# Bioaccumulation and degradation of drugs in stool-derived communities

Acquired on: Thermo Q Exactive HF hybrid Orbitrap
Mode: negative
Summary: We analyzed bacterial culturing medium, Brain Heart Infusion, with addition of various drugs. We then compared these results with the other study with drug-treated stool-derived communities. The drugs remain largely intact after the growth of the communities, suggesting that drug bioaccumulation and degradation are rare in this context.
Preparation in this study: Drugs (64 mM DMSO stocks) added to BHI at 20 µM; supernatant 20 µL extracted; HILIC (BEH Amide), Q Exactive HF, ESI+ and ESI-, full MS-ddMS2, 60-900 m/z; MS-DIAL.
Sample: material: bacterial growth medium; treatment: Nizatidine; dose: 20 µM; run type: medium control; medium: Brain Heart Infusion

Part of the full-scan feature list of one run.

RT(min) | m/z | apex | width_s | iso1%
0.50 | 201.090 | 1.4e5 | 2 | -
0.51 | 239.140 | 1.4e6 | 3 | 13
0.51 | 190.087 | 9.1e5 | 5 | 13
0.51 | 262.145 | 7.5e5 | 3 | 17
0.51 | 401.230 | 7.3e5 | 3 | 23
0.51 | 145.086 | 5.5e5 | 3 | -
0.51 | 212.093 | 5.3e5 | 5 | -
0.51 | 244.098 | 5.2e5 | 5 | -
0.51 | 138.027 | 3.2e5 | 5 | -
0.51 | 248.093 | 2.9e5 | 3 | -
0.51 | 268.117 | 2.3e5 | 3 | -
0.51 | 347.161 | 1.8e5 | 3 | -
0.51 | 236.105 | 1.8e5 | 4 | -
0.51 | 346.023 | 1.7e5 | 2 | -
0.51 | 289.012 | 1.6e5 | 20 | -
0.51 | 249.018 | 1.6e5 | 9 | -
0.51 | 125.060 | 1.6e5 | 2 | -
0.51 | 336.068 | 1.4e5 | 3 | -
0.51 | 162.055 | 9.8e5 | 7 | -
0.51 | 285.146 | 8.6e5 | 6 | 16
0.51 | 153.022 | 5.6e5 | 2 | -
0.51 | 178.051 | 3.9e5 | 4 | -
0.51 | 387.178 | 3.2e5 | 3 | -
0.51 | 314.123 | 3.0e5 | 3 | -
0.51 | 387.214 | 2.8e5 | 3 | -
0.51 | 239.997 | 2.8e5 | 2 | -
0.51 | 194.046 | 2.4e5 | 8 | -
0.51 | 435.214 | 2.3e5 | 2 | -
0.51 | 341.136 | 2.1e5 | 3 | -
0.51 | 181.061 | 1.8e5 | 5 | -
0.51 | 250.120 | 1.5e5 | 3 | -
0.51 | 385.050 | 1.5e5 | 5 | -
0.51 | 331.133 | 1.4e5 | 2 | -
0.52 | 172.061 | 1.1e6 | 3 | -
0.52 | 197.045 | 8.2e5 | 7 | -
0.52 | 194.996 | 3.7e5 | 3 | -
0.52 | 267.135 | 2.3e5 | 4 | -
0.52 | 232.101 | 2.3e5 | 5 | -
0.52 | 269.060 | 2.3e5 | 4 | -
0.52 | 269.187 | 2.2e5 | 3 | -
